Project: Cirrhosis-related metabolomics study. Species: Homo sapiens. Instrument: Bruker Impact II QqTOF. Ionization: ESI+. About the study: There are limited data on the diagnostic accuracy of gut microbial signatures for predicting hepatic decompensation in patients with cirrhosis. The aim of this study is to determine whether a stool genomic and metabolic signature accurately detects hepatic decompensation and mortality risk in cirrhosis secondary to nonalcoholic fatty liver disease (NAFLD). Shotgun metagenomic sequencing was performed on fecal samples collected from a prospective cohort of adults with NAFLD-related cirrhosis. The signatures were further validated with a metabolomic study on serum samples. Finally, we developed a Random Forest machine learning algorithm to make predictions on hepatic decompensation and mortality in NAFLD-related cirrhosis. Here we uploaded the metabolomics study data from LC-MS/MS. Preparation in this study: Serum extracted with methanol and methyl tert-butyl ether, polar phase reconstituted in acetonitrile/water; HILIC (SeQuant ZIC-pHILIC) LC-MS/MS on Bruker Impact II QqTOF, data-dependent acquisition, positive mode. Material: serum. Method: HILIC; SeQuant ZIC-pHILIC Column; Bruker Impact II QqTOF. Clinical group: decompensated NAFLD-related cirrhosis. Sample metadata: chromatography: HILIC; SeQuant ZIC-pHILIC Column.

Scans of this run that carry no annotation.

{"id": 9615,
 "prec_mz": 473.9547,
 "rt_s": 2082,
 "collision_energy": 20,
 "peakList": {"464.9557": 65, "473.9554": 100}}

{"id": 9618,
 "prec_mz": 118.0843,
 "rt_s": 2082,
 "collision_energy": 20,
 "peakList": {"72.0805": 100}}

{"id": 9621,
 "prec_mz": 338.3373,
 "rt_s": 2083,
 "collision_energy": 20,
 "peakList": {"90.0546": 100, "338.3418": 82}}

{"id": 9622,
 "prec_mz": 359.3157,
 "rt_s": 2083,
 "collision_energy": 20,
 "peakList": {"163.0726": 100}}

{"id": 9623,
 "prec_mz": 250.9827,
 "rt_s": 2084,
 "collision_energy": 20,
 "peakList": {"196.9657": 57, "223.9755": 100, "241.9864": 91}}

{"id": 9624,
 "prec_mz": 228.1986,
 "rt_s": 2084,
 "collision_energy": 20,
 "peakList": {"69.0695": 46, "81.0691": 75, "83.0852": 44, "95.0850": 100, "97.1022": 49, "109.1009": 42}}

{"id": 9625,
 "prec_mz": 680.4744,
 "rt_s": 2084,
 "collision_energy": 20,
 "peakList": {"607.3886": 17, "608.3984": 9, "663.4530": 100, "664.4564": 45, "665.4613": 12}}

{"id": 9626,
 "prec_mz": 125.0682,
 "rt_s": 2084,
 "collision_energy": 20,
 "peakList": {"84.0437": 100, "125.0714": 89}}

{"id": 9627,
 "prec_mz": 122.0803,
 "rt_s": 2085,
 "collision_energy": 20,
 "peakList": {"122.0963": 100}}

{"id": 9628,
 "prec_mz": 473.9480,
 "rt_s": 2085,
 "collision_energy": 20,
 "peakList": {"464.9533": 96, "473.9507": 100}}

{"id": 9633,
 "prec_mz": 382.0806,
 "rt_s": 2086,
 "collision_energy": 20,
 "peakList": {"132.1025": 100}}

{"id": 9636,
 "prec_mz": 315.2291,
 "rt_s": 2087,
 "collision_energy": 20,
 "peakList": {"91.0541": 100, "315.2294": 40}}

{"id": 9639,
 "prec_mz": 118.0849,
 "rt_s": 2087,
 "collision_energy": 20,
 "peakList": {"72.0807": 100}}

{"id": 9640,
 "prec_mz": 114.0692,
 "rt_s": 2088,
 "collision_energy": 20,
 "peakList": {"70.0648": 97, "114.0654": 100}}

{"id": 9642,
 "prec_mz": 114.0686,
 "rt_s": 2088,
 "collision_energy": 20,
 "peakList": {"70.0652": 80, "114.0663": 100}}

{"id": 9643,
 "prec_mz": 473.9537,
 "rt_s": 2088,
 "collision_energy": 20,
 "peakList": {"464.9621": 100, "473.9568": 90}}

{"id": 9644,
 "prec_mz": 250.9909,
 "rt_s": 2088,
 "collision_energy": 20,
 "peakList": {"196.9652": 45, "223.9752": 89, "241.9858": 100, "250.9874": 52}}

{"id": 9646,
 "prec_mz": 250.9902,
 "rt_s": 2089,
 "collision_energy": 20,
 "peakList": {"196.9646": 85, "223.9756": 100, "241.9868": 83, "250.9881": 59}}

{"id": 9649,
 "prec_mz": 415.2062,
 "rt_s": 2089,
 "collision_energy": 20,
 "peakList": {"119.0856": 100}}

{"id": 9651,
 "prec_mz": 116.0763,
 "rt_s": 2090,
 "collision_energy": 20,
 "peakList": {"70.0654": 26, "72.0807": 100}}

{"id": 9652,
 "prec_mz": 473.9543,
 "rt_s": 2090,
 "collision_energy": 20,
 "peakList": {"464.9547": 69, "473.9613": 100}}

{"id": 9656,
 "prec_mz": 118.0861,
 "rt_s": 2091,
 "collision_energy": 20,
 "peakList": {"72.0805": 100}}

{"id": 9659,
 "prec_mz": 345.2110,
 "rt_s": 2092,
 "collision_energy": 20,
 "peakList": {"313.2755": 100}}

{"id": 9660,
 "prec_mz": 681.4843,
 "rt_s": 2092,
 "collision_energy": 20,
 "peakList": {"607.3923": 21, "663.4539": 100, "664.4560": 54, "665.4615": 11}}

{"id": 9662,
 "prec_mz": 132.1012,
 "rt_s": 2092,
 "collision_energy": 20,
 "peakList": {"86.0961": 100}}

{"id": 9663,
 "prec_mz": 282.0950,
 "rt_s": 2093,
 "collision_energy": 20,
 "peakList": {"73.0291": 100}}

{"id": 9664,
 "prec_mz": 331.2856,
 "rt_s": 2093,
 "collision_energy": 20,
 "peakList": {"91.0546": 100, "149.0216": 51}}

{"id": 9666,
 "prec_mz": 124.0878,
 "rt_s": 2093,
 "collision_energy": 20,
 "peakList": {"84.0439": 100}}

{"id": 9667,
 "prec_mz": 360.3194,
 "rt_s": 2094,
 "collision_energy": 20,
 "peakList": {"114.0660": 100}}

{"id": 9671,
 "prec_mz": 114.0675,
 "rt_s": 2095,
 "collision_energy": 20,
 "peakList": {"70.0654": 69, "114.0668": 100}}

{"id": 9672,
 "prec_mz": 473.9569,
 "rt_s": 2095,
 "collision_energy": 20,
 "peakList": {"464.9560": 71, "473.9600": 100}}

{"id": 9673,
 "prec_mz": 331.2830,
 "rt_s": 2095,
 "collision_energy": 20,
 "peakList": {"91.0538": 100, "149.0221": 38}}

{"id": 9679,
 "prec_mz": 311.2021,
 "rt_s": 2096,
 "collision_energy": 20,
 "peakList": {"91.0543": 100}}

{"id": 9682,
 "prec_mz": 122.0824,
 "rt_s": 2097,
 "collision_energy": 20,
 "peakList": {"122.0961": 100}}

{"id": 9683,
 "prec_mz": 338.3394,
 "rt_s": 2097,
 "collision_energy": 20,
 "peakList": {"90.0553": 100}}

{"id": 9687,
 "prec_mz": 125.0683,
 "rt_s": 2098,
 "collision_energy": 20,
 "peakList": {"84.0437": 83, "125.0708": 100}}

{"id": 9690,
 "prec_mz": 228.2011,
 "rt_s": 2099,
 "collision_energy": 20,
 "peakList": {"67.0537": 55, "81.0695": 43, "83.0854": 35, "95.0857": 100, "109.1022": 66}}

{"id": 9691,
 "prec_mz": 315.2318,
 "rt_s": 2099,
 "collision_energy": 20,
 "peakList": {"91.0544": 100, "149.0215": 23, "193.1200": 22, "315.2321": 26}}

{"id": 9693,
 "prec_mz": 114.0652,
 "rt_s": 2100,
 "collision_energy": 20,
 "peakList": {"70.0652": 95, "114.0663": 100}}

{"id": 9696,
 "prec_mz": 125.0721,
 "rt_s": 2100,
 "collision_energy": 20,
 "peakList": {"125.0710": 100}}

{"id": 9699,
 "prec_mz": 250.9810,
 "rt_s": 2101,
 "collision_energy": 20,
 "peakList": {"196.9650": 49, "223.9766": 100, "241.9860": 87}}

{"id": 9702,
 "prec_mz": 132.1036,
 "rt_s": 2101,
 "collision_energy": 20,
 "peakList": {"86.0962": 100}}

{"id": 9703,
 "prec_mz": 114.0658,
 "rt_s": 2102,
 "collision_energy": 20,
 "peakList": {"70.0654": 87, "114.0668": 100}}
